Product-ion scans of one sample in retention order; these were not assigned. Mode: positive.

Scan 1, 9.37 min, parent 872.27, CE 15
84.08:63
86.10:51
120.08:46
775.69:82
775.82:50
801.42:47
805.90:66
808.84:44
857.76:60
868.27:100

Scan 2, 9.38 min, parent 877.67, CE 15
703.76:50
734.46:48
739.50:49
765.38:100
804.81:53
805.58:76
814.72:45
830.30:43
859.71:78
877.82:47

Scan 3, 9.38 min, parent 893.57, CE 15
546.24:44
779.91:42
861.43:38
863.78:58
881.47:47
883.75:37
886.33:42
889.39:39
893.60:41
893.80:100

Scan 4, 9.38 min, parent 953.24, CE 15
801.24:49
841.02:30
904.01:31
920.38:29
927.41:36
949.49:42
951.38:37
953.16:48
953.51:100
953.58:36

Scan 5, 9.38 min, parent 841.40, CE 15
86.10:52
120.08:62
129.10:100
746.84:53
800.27:64
811.86:65
825.02:66
837.07:48
839.57:93
841.41:47

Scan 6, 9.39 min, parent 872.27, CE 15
739.94:99
785.97:81
797.88:100
820.46:81
836.52:80
840.45:85
843.68:83
851.37:78
855.85:77
872.50:74

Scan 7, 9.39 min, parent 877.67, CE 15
129.11:38
803.45:34
825.39:48
825.91:30
827.83:49
843.83:56
853.15:33
854.46:41
865.71:77
874.30:100

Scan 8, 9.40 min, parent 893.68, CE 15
117.63:78
772.20:55
808.94:64
840.05:70
851.64:100
861.26:60
867.59:90
872.14:57
874.10:78
885.59:80

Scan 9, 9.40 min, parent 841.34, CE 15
120.08:57
794.35:75
799.03:66
799.64:80
813.65:74
813.71:50
815.08:73
825.02:55
828.50:100
834.55:56

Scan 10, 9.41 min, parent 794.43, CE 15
120.08:64
128.97:93
129.10:100
659.71:62
702.17:79
740.41:67
756.59:64
777.82:86
790.26:65
794.50:78

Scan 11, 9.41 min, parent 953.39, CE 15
139.88:100
858.44:57
879.34:69
908.20:63
953.32:69
953.38:92
953.45:96
953.51:94
953.59:76
953.72:65

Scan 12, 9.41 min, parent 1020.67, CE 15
103.27:34
179.68:30
304.15:100
872.27:34
967.42:37
1005.62:38
1006.92:38
1016.53:38
1020.41:35
1020.44:31

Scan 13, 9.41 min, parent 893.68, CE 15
120.08:45
129.10:46
362.23:42
796.31:100
822.40:75
824.51:52
869.95:41
880.94:63
883.10:40
891.41:47

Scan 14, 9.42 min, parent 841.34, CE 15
86.10:39
129.10:40
243.69:72
783.15:38
798.00:40
824.02:78
824.81:55
830.28:51
839.33:100
841.40:47

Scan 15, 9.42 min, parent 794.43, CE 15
86.10:100
129.10:49
574.87:55
630.32:57
704.29:49
717.94:60
738.83:52
756.42:70
767.11:52
785.25:53

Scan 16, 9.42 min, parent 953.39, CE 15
798.46:42
886.71:46
913.96:56
916.48:49
926.36:100
933.23:45
946.06:45
946.43:42
953.32:73
953.37:71

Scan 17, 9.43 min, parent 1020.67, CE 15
813.13:59
955.82:59
975.84:67
1002.87:48
1003.73:51
1004.26:51
1012.94:100
1015.21:53
1020.70:51
1020.86:50

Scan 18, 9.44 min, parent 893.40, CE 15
54.24:92
61.07:87
72.05:91
141.18:91
827.77:89
857.45:90
869.25:87
878.69:93
879.03:100
885.85:90

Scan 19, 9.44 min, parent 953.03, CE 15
916.70:64
918.22:39
918.27:48
926.02:42
941.91:43
945.18:61
947.22:75
949.83:100
951.02:84
953.17:44

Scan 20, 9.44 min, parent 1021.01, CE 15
119.67:38
912.20:45
949.29:55
987.88:72
996.82:55
1013.94:38
1016.82:43
1021.19:53
1021.27:100
1021.34:60

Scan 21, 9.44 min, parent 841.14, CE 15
129.10:66
717.95:53
750.11:52
778.65:50
807.34:65
821.47:71
830.16:100
837.66:70
839.52:75
841.34:56

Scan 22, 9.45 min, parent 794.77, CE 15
84.08:60
86.10:72
101.34:100
120.08:54
136.08:54
717.44:77
762.55:82
768.60:90
786.10:66
792.66:63

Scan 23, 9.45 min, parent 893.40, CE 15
774.79:100
869.94:87
879.48:96
881.40:60
885.05:67
887.02:76
888.82:77
890.74:72
891.79:91
893.11:77

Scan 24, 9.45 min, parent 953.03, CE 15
95.91:66
120.08:52
806.65:57
815.39:68
893.00:100
934.27:91
941.61:52
941.98:64
943.38:53
953.22:98

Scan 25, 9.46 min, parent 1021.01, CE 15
807.88:47
933.89:42
992.61:55
1007.72:49
1010.98:51
1018.40:51
1018.73:51
1021.26:82
1021.33:73
1021.40:100

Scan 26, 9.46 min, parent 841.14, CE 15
86.10:75
120.08:90
657.86:77
789.48:87
795.44:56
809.54:100
810.41:58
818.00:63
841.22:56
841.41:83

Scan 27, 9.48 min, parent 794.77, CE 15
86.10:37
129.10:54
623.06:54
687.89:41
699.41:51
713.52:35
714.12:35
766.35:100
792.91:44
794.63:37

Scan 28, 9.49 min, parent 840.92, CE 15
88.62:57
133.01:59
199.56:66
688.25:61
756.09:71
778.21:94
802.19:60
806.99:64
833.29:100
834.92:90

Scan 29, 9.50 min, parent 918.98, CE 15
67.76:49
92.37:33
765.09:35
801.63:38
863.20:43
866.13:43
882.53:43
891.78:39
909.67:38
918.74:100

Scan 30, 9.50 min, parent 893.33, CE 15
110.79:66
129.11:77
130.05:61
810.09:73
852.28:96
869.20:100
891.53:59
891.77:63
893.19:60
893.24:62

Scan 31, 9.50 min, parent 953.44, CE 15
935.57:51
940.84:100
946.78:73
947.35:67
947.98:48
948.79:52
949.94:69
953.32:77
953.51:74
953.54:91

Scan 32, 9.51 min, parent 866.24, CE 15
84.08:39
96.10:30
166.91:100
695.26:40
734.11:31
783.14:37
818.39:34
828.58:62
853.91:34
865.96:32

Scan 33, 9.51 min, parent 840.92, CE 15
129.10:72
717.44:65
724.46:84
725.15:55
772.50:66
790.55:64
824.51:100
829.34:58
837.10:77
839.33:70

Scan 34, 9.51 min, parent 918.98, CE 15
244.39:100
726.14:57
733.89:90
839.54:51
857.53:58
859.56:64
876.42:52
879.65:55
901.95:52
913.90:53

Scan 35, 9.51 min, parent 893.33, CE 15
52.96:100
120.08:26
751.80:28
795.08:24
864.92:39
881.73:26
881.86:26
885.49:28
888.58:30
890.57:26

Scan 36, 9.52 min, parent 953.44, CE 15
190.67:67
921.08:47
932.79:51
948.22:44
948.47:39
950.92:54
953.45:44
953.59:42
953.67:67
953.77:100

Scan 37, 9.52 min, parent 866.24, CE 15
697.42:57
730.54:51
750.38:70
764.16:50
781.59:55
783.57:64
816.34:100
858.48:57
860.24:53
865.92:63

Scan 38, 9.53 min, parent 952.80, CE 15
829.78:71
862.85:66
874.03:49
882.55:54
907.36:49
922.66:71
926.79:53
930.49:56
944.94:100
952.53:72

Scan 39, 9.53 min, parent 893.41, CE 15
467.44:33
717.44:34
859.08:100
859.95:46
860.54:38
864.66:34
867.39:50
879.45:35
887.26:36
893.03:48

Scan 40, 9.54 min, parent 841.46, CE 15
683.61:50
786.79:35
805.47:35
814.56:39
816.52:61
820.58:100
827.50:39
833.38:39
841.23:49
841.51:36

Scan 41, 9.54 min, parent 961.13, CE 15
701.70:63
775.55:80
790.47:78
822.95:96
846.08:99
863.40:95
880.14:70
893.02:100
947.67:60
956.32:77

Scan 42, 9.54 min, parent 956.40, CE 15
779.57:42
839.64:60
911.04:100
932.55:70
936.07:41
936.91:95
944.04:76
948.33:37
952.71:42
956.18:41

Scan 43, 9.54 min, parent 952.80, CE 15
854.96:60
881.67:59
907.72:61
916.46:60
920.03:76
927.47:59
930.16:63
942.09:57
943.11:58
946.89:100

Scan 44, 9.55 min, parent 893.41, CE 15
88.18:89
796.04:69
824.70:69
851.58:66
853.79:71
870.67:78
887.69:63
891.35:100
891.80:67
893.16:70

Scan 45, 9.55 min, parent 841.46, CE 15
86.10:45
129.10:56
170.17:66
187.15:45
630.99:44
732.87:52
782.46:54
785.81:55
820.92:100
839.05:71

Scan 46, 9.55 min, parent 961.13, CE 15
793.97:65
798.48:72
814.70:100
839.00:60
841.36:64
858.46:65
912.81:56
926.61:81
940.69:80
960.76:68

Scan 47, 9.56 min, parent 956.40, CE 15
168.81:100
762.59:44
834.82:62
894.61:63
910.22:45
910.49:50
917.02:88
956.07:45
956.32:49
956.80:52

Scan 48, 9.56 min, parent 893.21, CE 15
59.72:100
761.13:74
808.64:61
809.23:87
864.30:81
867.26:60
875.52:66
876.54:83
882.68:87
886.10:88

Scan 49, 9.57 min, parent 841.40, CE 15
129.10:62
135.19:84
699.36:73
713.72:66
738.44:61
798.89:56
822.17:72
834.97:67
838.56:100
839.19:60

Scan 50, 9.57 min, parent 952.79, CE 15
132.04:44
803.58:43
811.32:40
880.71:42
888.48:40
891.81:49
939.71:100
942.16:76
947.95:36
951.20:44

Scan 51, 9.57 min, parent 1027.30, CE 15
684.75:57
830.22:76
836.51:62
966.90:98
1004.94:100
1023.83:100
1024.84:96
1026.97:82
1027.17:72
1027.23:80

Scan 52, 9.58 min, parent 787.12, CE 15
84.08:41
103.29:37
323.07:40
507.71:39
643.99:100
676.33:58
721.99:65
766.30:69
766.53:44
775.76:49

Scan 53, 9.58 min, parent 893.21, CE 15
375.98:88
842.44:95
860.75:71
867.76:75
871.22:78
877.44:71
885.61:83
890.52:75
892.94:100
893.13:73

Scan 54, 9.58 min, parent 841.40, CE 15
129.10:41
662.36:53
750.00:100
783.60:35
808.42:42
823.95:40
825.01:40
833.00:59
834.23:36
837.61:46

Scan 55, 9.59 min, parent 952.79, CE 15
860.42:68
877.19:96
900.65:80
933.05:81
933.36:94
939.92:68
941.88:80
949.93:82
950.02:100
950.73:96

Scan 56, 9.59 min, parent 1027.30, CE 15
766.97:53
804.87:60
885.12:70
895.10:75
897.66:56
943.35:54
965.57:45
980.49:90
990.30:53
1012.12:100

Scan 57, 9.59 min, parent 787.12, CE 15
129.10:59
159.10:59
258.11:51
354.97:100
369.52:75
486.32:51
611.66:67
697.34:50
754.61:55
775.40:58

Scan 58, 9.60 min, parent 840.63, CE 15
53.81:59
218.49:41
568.51:56
629.20:49
713.18:60
765.74:59
772.49:100
780.40:40
786.86:39
814.64:71

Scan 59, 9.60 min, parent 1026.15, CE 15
88.92:49
242.87:38
776.16:31
833.92:32
852.81:40
860.74:31
916.64:34
1005.95:100
1014.31:33
1026.43:35

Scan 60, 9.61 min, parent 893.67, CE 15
682.30:86
810.13:76
824.51:68
844.83:79
869.81:76
888.62:66
890.73:78
891.51:67
893.68:100
893.92:87

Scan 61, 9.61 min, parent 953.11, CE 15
771.60:42
804.94:45
863.04:38
878.91:100
902.91:52
916.85:55
923.91:34
940.57:42
942.87:37
953.45:38

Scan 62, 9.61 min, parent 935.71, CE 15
153.07:73
736.97:76
745.96:74
755.45:74
764.08:100
770.90:85
852.74:80
906.47:71
924.51:92
924.56:84

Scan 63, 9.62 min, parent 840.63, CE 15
129.10:63
136.68:62
377.02:87
699.71:66
759.78:61
822.47:70
826.75:86
827.98:80
829.26:100
840.40:100

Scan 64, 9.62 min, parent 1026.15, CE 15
808.20:40
878.92:45
904.62:52
962.07:38
981.26:40
991.82:66
1000.11:64
1009.63:42
1026.06:40
1026.33:100

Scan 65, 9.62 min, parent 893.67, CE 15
317.26:80
740.46:39
850.24:48
860.42:49
860.69:38
863.34:57
880.06:40
884.18:42
893.72:48
893.86:100

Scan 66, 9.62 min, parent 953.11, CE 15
639.70:68
809.43:78
861.50:66
873.43:100
876.58:56
940.52:62
941.92:57
951.36:72
953.17:58
953.36:77

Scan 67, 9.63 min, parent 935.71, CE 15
737.04:60
785.63:51
790.86:100
841.73:73
857.82:80
858.59:46
891.26:52
892.36:44
909.33:44
920.50:46

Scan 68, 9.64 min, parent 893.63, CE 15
51.29:100
784.94:64
785.99:60
789.40:59
824.92:65
844.12:71
860.24:57
884.94:73
886.76:71
888.73:56

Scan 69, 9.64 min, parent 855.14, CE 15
84.08:62
120.08:58
638.07:75
722.51:75
742.00:66
767.84:100
784.92:72
792.20:72
806.62:77
845.84:53

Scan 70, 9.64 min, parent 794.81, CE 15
84.08:86
117.85:91
120.08:77
199.36:91
672.23:97
705.85:100
710.16:73
717.94:73
782.92:79
788.24:82

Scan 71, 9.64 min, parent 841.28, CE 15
120.08:31
129.10:33
206.44:100
740.69:31
762.42:30
773.99:35
811.87:44
836.98:53
838.29:48
839.57:32

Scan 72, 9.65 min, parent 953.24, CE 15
752.89:55
853.60:62
926.93:81
938.26:61
942.00:59
942.48:51
944.06:100
951.57:84
953.45:79
953.51:93

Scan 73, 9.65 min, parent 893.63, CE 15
803.37:55
812.60:42
826.92:56
873.76:51
887.09:38
888.41:41
888.64:100
889.66:45
893.35:61
893.98:65

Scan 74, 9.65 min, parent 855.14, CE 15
679.02:80
703.20:81
778.61:61
795.31:67
811.27:54
812.73:68
812.86:60
827.42:84
839.24:53
840.68:100

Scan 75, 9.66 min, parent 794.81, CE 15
70.07:39
129.10:43
509.28:100
602.61:39
653.62:50
661.37:63
669.37:57
750.22:46
782.11:66
786.93:39

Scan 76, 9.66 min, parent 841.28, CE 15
129.10:43
699.41:43
749.78:55
798.53:57
800.11:72
802.92:64
815.74:41
821.86:54
839.43:100
839.55:40

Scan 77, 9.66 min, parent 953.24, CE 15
846.61:93
921.19:37
935.39:77
938.51:52
948.51:38
949.67:36
953.25:43
953.31:50
953.45:66
953.57:100

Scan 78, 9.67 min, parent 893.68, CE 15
64.79:66
65.56:79
815.66:74
822.71:65
832.20:81
834.65:71
856.36:97
858.69:100
864.43:100
883.80:100

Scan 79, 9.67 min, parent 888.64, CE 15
747.13:76
753.20:70
755.40:72
836.03:68
838.59:74
847.63:85
871.83:73
877.63:68
880.96:70
888.70:100

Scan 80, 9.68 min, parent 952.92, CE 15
825.51:71
883.01:71
904.22:100
918.98:96
927.70:75
942.15:75
950.56:70
952.73:86
953.16:98
953.23:75

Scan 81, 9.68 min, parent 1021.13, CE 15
869.16:45
962.93:67
975.11:33
994.35:54
1008.82:37
1008.98:35
1012.35:41
1021.19:45
1021.40:59
1021.48:100

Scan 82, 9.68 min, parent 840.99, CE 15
86.10:57
157.24:100
714.08:67
770.65:45
791.74:50
813.97:43
824.27:87
829.73:45
830.10:49
838.25:54

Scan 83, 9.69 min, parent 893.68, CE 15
815.44:56
817.97:60
819.64:70
831.95:54
841.04:75
855.66:54
875.02:56
890.24:46
890.52:50
893.99:100

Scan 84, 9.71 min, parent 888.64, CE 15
129.10:80
625.52:100
655.37:40
705.50:55
792.99:42
795.81:42
859.99:39
871.78:45
882.02:50
888.71:48

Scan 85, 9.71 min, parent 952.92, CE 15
129.10:71
725.64:100
820.43:72
839.55:69
940.08:66
942.10:67
945.28:98
949.23:70
950.91:85
953.30:66

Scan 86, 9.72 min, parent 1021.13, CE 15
730.04:66
784.20:64
946.50:78
979.05:59
983.45:52
1009.04:67
1011.35:62
1017.90:63
1019.52:56
1021.33:100

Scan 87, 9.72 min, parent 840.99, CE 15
84.08:56
129.11:82
717.44:55
746.04:59
797.62:52
829.12:64
833.62:58
837.96:100
840.63:62
841.07:79

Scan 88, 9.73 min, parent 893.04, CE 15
273.32:84
755.57:71
762.23:92
791.13:71
799.98:88
817.14:81
841.89:81
865.10:82
868.24:100
869.89:82

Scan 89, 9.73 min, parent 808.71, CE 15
84.08:41
103.29:41
183.15:58
635.76:41
650.64:51
680.37:50
716.37:60
751.07:44
787.02:100
804.23:46

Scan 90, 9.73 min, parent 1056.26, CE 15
97.25:76
727.22:100
819.26:65
820.42:74
889.76:49
896.99:81
968.54:56
986.83:81
1029.22:49
1053.54:53

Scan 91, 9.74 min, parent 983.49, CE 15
762.41:60
794.62:64
892.94:59
928.83:59
940.79:51
942.18:55
946.58:58
949.02:100
979.46:48
981.34:46

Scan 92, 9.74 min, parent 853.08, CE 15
488.22:59
599.97:51
682.93:100
746.80:51
751.39:98
767.61:59
769.42:54
809.88:57
824.19:55
830.45:54

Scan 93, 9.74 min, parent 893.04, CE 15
94.33:100
98.83:76
828.84:30
870.77:33
875.15:46
876.20:29
878.29:29
881.85:52
891.29:32
892.67:38

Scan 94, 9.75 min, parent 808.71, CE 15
84.08:26
92.78:89
120.09:26
659.99:27
728.20:38
740.07:26
751.97:49
786.84:26
791.71:100
800.78:85

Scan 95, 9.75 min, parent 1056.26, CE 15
185.51:97
697.37:65
824.39:66
850.00:94
902.08:67
925.59:74
934.51:90
998.26:100
999.47:99
1021.43:67

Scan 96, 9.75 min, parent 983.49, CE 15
746.34:67
800.17:70
849.62:73
851.48:71
854.22:81
857.99:100
884.81:62
925.79:70
938.47:84
977.96:64

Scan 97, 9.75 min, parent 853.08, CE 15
192.70:53
387.10:92
695.20:74
768.42:78
784.61:51
786.94:100
799.72:43
800.93:39
827.22:78
841.54:45

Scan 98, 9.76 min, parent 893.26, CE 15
56.50:72
58.04:65
120.38:57
753.69:54
809.21:63
818.71:100
876.67:60
884.51:71
885.84:79
889.25:62

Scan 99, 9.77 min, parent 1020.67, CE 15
84.47:100
244.81:51
858.13:36
954.95:32
990.83:31
1008.97:34
1012.06:34
1015.32:37
1018.64:47
1020.47:36

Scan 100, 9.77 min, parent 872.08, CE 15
700.06:55
726.45:45
745.90:58
803.77:69
807.78:45
822.51:100
826.01:44
837.79:44
864.80:82
865.65:84

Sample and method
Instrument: Waters SYNAPT G2-S
